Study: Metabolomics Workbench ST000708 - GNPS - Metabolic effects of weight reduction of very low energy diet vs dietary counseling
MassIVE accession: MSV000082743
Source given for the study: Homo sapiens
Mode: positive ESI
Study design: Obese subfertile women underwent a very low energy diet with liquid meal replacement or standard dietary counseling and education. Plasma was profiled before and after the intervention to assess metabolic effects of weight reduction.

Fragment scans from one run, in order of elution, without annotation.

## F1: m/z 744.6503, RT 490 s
ProductMz = 100.113 184.069 184.075 603.533 603.555 629.542 636.529 643.543 726.606
norm. int. = 41 22 9 100 46 44 11 67 30

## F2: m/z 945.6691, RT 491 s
ProductMz = 159.096 219.174 291.237 346.166 346.179 362.166 414.281 415.286 555.445 555.463 686.384 688.378 742.440 757.449 799.495 799.540 837.689 854.563
norm. int. = 3 53 17 9 21 24 5 10 6 24 7 7 7 21 100 21 64 22

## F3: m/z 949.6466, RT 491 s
ProductMz = 199.070 219.168 219.178 255.140 311.193 643.518 669.532 731.299 820.489 837.684 838.685 876.556 889.632 932.605 949.657
norm. int. = 5 2 9 11 1 5 4 1 14 23 6 10 40 21 100

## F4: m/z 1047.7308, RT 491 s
ProductMz = 59.062 737.608 1030.804
norm. int. = 57 100 59

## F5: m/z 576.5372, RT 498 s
ProductMz = 89.068 102.128 120.997 133.084 165.091 167.105 177.116 209.124 233.185 277.214 321.254 447.258 447.270 559.380 574.716
norm. int. = 6 19 3 12 12 4 6 4 24 30 8 16 13 100 7

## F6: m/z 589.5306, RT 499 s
ProductMz = 59.062 129.054 202.125 313.230 314.236 589.522
norm. int. = 14 1 1 2 4 100

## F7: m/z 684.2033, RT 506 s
ProductMz = 73.052 88.114 147.065 207.031 221.086 266.999 281.050 295.104 324.988 326.969 341.018 355.071 400.996 429.089 429.134 445.114 445.141 475.008 489.077 602.508 651.177 666.639 667.540 682.035 684.202
norm. int. = 1 1 1 3 4 2 3 1 1 1 17 11 1 23 1 1 1 1 1 1 1 1 1 1 100

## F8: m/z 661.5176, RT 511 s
ProductMz = 389.306 661.516
norm. int. = 2 100

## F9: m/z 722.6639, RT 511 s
ProductMz = 55.055 59.063 100.113 236.246 265.272 321.215 324.243 369.376 451.221 452.229 605.586 605.613 607.531 607.558 623.618 662.504 662.549 663.445 722.672
norm. int. = 2 2 35 3 13 9 4 4 2 2 10 56 2 22 20 33 8 10 100

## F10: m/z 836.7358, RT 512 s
ProductMz = 88.112 495.413 580.488 651.535 651.574 716.452 780.532 801.719
norm. int. = 32 24 7 100 14 22 30 15

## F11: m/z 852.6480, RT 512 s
ProductMz = 119.104 277.218 425.404 493.381 493.401 519.460 579.434 589.484 603.518 603.538 603.565 711.589 711.641 765.633 805.570 817.652 817.667 817.696 817.737 834.744 835.685 852.657
norm. int. = 1 2 10 9 14 3 1 3 3 5 3 4 49 1 3 3 3 13 1 3 8 100

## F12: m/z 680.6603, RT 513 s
ProductMz = 239.238 245.230 263.237 379.282 381.299 383.315 407.314 409.328 495.261 547.471 551.329 575.504 607.391 645.561 663.452
norm. int. = 2 3 6 2 8 70 99 8 5 3 5 100 5 3 21

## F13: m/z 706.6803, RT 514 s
ProductMz = 59.063 184.076 287.227 308.286 409.327 411.355 435.349 463.379 489.395 491.405 517.414 517.429 519.444 545.449 573.469 573.494 591.570 601.532 602.904 629.531 630.626 646.543 671.558 671.572 671.658 688.665 689.580 706.675
norm. int. = 8 2 2 2 32 1 14 4 24 14 3 10 31 3 3 16 2 2 2 10 3 2 2 2 4 3 6 100

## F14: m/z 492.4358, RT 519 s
ProductMz = 60.085 102.128 251.050 307.108 363.173 419.237 475.297
norm. int. = 3 100 4 5 11 7 13

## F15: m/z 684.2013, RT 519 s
ProductMz = 73.050 147.066 207.033 221.082 267.000 281.051 295.092 324.980 341.016 355.070 400.985 427.717 429.088 475.002 489.057 651.153 681.999 684.203
norm. int. = 1 2 3 4 3 3 1 1 16 10 3 1 26 1 1 1 1 100

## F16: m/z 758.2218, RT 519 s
ProductMz = 147.065 207.031 221.084 266.999 281.051 295.102 326.965 341.018 355.070 415.037 429.089 474.999 503.107 741.197 755.803 758.222
norm. int. = 2 2 4 1 17 1 1 8 6 6 10 1 14 1 1 100

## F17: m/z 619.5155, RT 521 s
ProductMz = 241.089 252.268 253.274 255.105 264.267 265.272 281.161 282.279 283.144 283.281 297.147 299.165 339.196 353.212 355.375 395.252 479.362 507.377 537.396 563.449 589.602 589.627 591.480 601.504 601.579 601.609 617.543 619.511
norm. int. = 1 2 1 1 17 14 1 3 1 2 6 2 1 6 1 2 1 4 1 7 1 1 1 1 1 4 1 100

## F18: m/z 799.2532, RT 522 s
ProductMz = 59.062 149.024 167.037 279.155 279.174 280.156 391.283 392.288 500.397 506.298 659.552 721.042 737.454 781.088 782.547 796.694 799.246
norm. int. = 7 1 1 1 1 1 3 4 1 1 1 1 1 1 1 1 100

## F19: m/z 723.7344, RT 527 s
ProductMz = 59.063 88.114 327.096 495.247 551.323 607.375 607.406 608.546 608.578 618.620 618.654 636.554 663.429 663.456 663.550 705.587 706.480 706.502 706.530 721.410 723.735
norm. int. = 6 31 3 4 10 3 7 4 7 7 4 3 12 47 4 3 8 39 19 6 100

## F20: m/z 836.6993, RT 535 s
ProductMz = 493.379 493.405 503.352 519.440 521.453 523.471 537.420 545.459 547.473 549.484 563.432 565.498 573.482 575.502 577.520 591.495 603.531 619.523 651.524 672.623 759.578 776.589 776.614 783.679 783.704 787.643 801.692 819.692
norm. int. = 6 6 5 22 26 15 37 46 43 35 31 13 28 17 31 9 6 7 22 19 23 9 7 10 6 8 100 34

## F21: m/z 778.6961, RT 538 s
ProductMz = 88.112 164.986 193.016 209.009 221.046 237.042 461.293 473.328 489.328 493.431 521.453 547.474 549.485 575.503 713.574 725.598 725.630 731.586 741.246 743.620 761.631
norm. int. = 19 3 4 2 20 4 8 29 2 2 4 7 2 18 6 8 5 2 2 100 13

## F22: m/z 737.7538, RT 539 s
ProductMz = 88.113 179.000 180.002 194.991 264.266 431.286 432.282 520.452 521.460 576.485 579.536 579.545 600.502 632.635 638.628 650.627 650.653 684.537 684.583 702.574 702.597 720.504 720.545 720.592 735.283 737.749
norm. int. = 26 2 1 1 2 2 7 1 1 1 1 1 1 15 1 2 4 2 1 11 5 2 2 2 1 100

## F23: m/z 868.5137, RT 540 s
ProductMz = 337.276 599.502 851.478 851.530 868.509
norm. int. = 5 100 52 4 11

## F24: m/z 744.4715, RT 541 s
ProductMz = 184.073 216.897 272.922 310.310 337.262 591.175 591.202 599.502 600.510 601.514 603.543 609.189 613.337 627.202 629.544 744.468
norm. int. = 5 3 14 2 4 4 4 100 12 4 10 12 3 4 6 90

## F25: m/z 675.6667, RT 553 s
ProductMz = 360.352 640.629 658.640 675.666
norm. int. = 52 100 3 18

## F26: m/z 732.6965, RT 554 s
ProductMz = 88.113 177.163 184.074 490.447 547.347 548.425 680.609 680.626 696.571 715.508 732.703
norm. int. = 14 1 3 1 3 1 2 3 2 6 100

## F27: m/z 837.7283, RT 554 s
ProductMz = 279.238 419.257 491.420 492.413 523.468 524.475 536.428 537.450 538.463 540.401 550.489 552.498 563.448 563.470 564.469 565.490 566.482 578.513 578.532 591.494 592.500 592.537 652.537 777.554 777.590 820.662 820.706 837.735
norm. int. = 3 1 3 3 5 15 2 5 5 2 3 1 3 15 43 2 3 3 2 9 18 2 2 5 8 4 37 100

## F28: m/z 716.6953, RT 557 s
ProductMz = 59.063 575.494 601.523 714.423 716.689
norm. int. = 17 1 1 2 100

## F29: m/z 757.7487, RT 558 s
ProductMz = 55.058 83.087 100.112 281.051 337.241 338.242 696.587 697.586 757.742
norm. int. = 1 1 25 1 6 5 1 15 100

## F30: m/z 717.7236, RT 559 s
ProductMz = 59.063 60.080 60.085 184.074 347.178 602.532 640.618 657.586 699.690 715.442
norm. int. = 100 6 12 16 12 4 32 9 13 9

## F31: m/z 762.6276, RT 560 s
ProductMz = 184.073 209.188 263.236 319.264 343.253 463.375 465.393 489.392 491.409 493.433 517.426 519.437 521.448 545.452 547.470 573.487 575.501 601.520 680.618 702.599 745.632 760.225
norm. int. = 3 2 4 3 2 50 100 9 60 3 18 55 3 56 33 33 24 34 90 7 19 2

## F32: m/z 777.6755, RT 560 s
ProductMz = 59.063 519.423 660.641 660.670 760.729 760.765 777.676
norm. int. = 8 3 6 2 5 3 100

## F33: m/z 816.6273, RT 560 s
ProductMz = 337.238 416.320 680.610 696.588 696.620 756.608 799.519 816.617
norm. int. = 9 3 3 19 3 100 5 13

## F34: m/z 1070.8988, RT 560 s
ProductMz = 413.265 607.382 680.620 1067.494 1070.894
norm. int. = 75 6 100 3 83

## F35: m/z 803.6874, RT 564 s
ProductMz = 413.266 597.480 743.631
norm. int. = 100 2 5

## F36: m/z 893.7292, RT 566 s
ProductMz = 575.504 576.506 577.521 578.522 601.520 602.523 603.535 604.538 620.542 637.480 828.670 840.753 858.758 876.770 893.722
norm. int. = 7 12 6 11 8 19 2 5 1 1 1 2 36 3 100

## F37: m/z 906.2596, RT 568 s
ProductMz = 147.064 207.032 221.083 266.997 281.050 295.103 341.018 355.069 369.124 400.987 415.038 429.089 489.055 503.108 577.122 651.148 889.232 906.256
norm. int. = 1 1 3 1 4 1 5 11 1 1 1 16 1 2 1 1 1 100

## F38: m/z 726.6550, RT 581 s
ProductMz = 88.112 239.240 337.276 340.295 425.365 439.381 453.396 467.408 481.417 495.448 509.437 509.461 509.495 523.455 523.473 537.489 551.497 551.517 565.506 565.529 579.517 579.540 666.602 685.418 691.638 691.665 726.658
norm. int. = 1 1 3 1 8 11 35 15 13 8 5 14 4 2 1 10 12 5 3 5 2 3 3 2 3 10 100

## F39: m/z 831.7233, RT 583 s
ProductMz = 59.062 281.049 355.073 400.995 548.471 813.846 814.662 814.702 815.681 821.663 821.716 829.020 829.162 831.718
norm. int. = 6 1 3 1 1 1 2 2 1 5 1 1 1 100

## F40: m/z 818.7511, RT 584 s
ProductMz = 261.222 517.424 518.429 519.436 520.444 521.448 522.453 523.463 544.444 545.449 546.463 547.465 548.473 549.480 572.477 573.478 574.490 575.493 599.500 600.502 601.512 602.523 603.525 783.677 801.689
norm. int. = 4 9 31 56 82 100 50 35 12 19 18 21 5 9 10 21 17 23 11 56 82 16 26 12 88

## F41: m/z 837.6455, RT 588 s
ProductMz = 88.112 550.479 550.511 577.521 578.522 771.623 771.672 820.722 834.993 835.034 837.641
norm. int. = 4 1 1 8 17 1 1 1 1 1 100

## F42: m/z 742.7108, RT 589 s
ProductMz = 184.072 211.203 212.212 239.242 439.373 440.383 441.383 466.929 467.413 468.411 469.415 494.859 495.441 496.443 497.444 523.476 524.477 525.476 551.502 552.504 553.507 581.538 740.321
norm. int. = 3 3 3 3 3 6 6 2 32 92 90 2 18 50 66 16 60 100 3 17 33 3 3

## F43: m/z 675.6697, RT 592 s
ProductMz = 303.296 321.311 338.343 360.351 616.181 640.641 658.650 658.684
norm. int. = 5 4 22 4 20 41 100 11

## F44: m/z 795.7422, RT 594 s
ProductMz = 493.423 494.429 495.435 496.440 497.447 498.448 519.437 520.443 521.447 522.451 523.466 524.462 547.479 548.475 549.479 550.482 551.501 552.501 575.497 576.506 577.508 578.513 579.522 580.527 605.545 606.540 778.693 793.170
norm. int. = 6 18 39 71 88 70 11 45 91 91 28 18 6 21 40 43 8 12 6 39 77 100 14 15 6 8 9 5

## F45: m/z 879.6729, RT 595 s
ProductMz = 429.092 597.492 797.663 879.684
norm. int. = 2 2 100 48

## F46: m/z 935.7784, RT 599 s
ProductMz = 850.696 853.701 935.775
norm. int. = 100 2 52

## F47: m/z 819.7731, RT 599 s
ProductMz = 261.220 313.275 517.427 518.430 519.440 520.445 521.457 522.461 523.472 524.476 545.458 546.461 547.473 548.476 549.490 550.490 573.489 574.492 575.504 576.508 578.523 601.521 602.524 603.535 604.537 784.694 802.701 817.109
norm. int. = 6 3 3 5 28 51 49 78 34 62 51 100 18 39 7 15 34 78 22 53 7 15 48 6 21 14 44 5

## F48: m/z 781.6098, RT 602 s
ProductMz = 197.081 237.116 482.435 496.444 507.445 508.442 510.465 521.456 522.464 523.474 524.476 535.481 536.478 537.501 538.497 551.500 552.503 552.522 563.514 564.505 565.521 566.521 606.555 746.628 749.570 763.604 779.208 781.614
norm. int. = 16 2 3 3 6 9 5 4 6 4 7 2 4 2 3 2 2 2 3 4 2 3 2 2 4 3 2 100

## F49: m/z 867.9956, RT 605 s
ProductMz = 88.114 89.114 116.144 563.781 563.791 564.781 564.811 611.878 611.917 612.895 613.867 853.733
norm. int. = 100 35 38 22 58 52 48 39 31 58 23 18

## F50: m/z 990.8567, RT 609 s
ProductMz = 88.111 575.510 577.514 598.475 603.562 825.702 826.695 826.729 905.742 930.733 955.587 973.656 973.687 973.736 973.802 973.895 990.850
norm. int. = 13 1 1 1 2 3 12 4 1 1 1 7 7 1 2 2 100

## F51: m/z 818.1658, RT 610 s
ProductMz = 519.451 521.442 521.470 545.447 545.465 577.501 799.702
norm. int. = 26 39 26 13 100 55 32
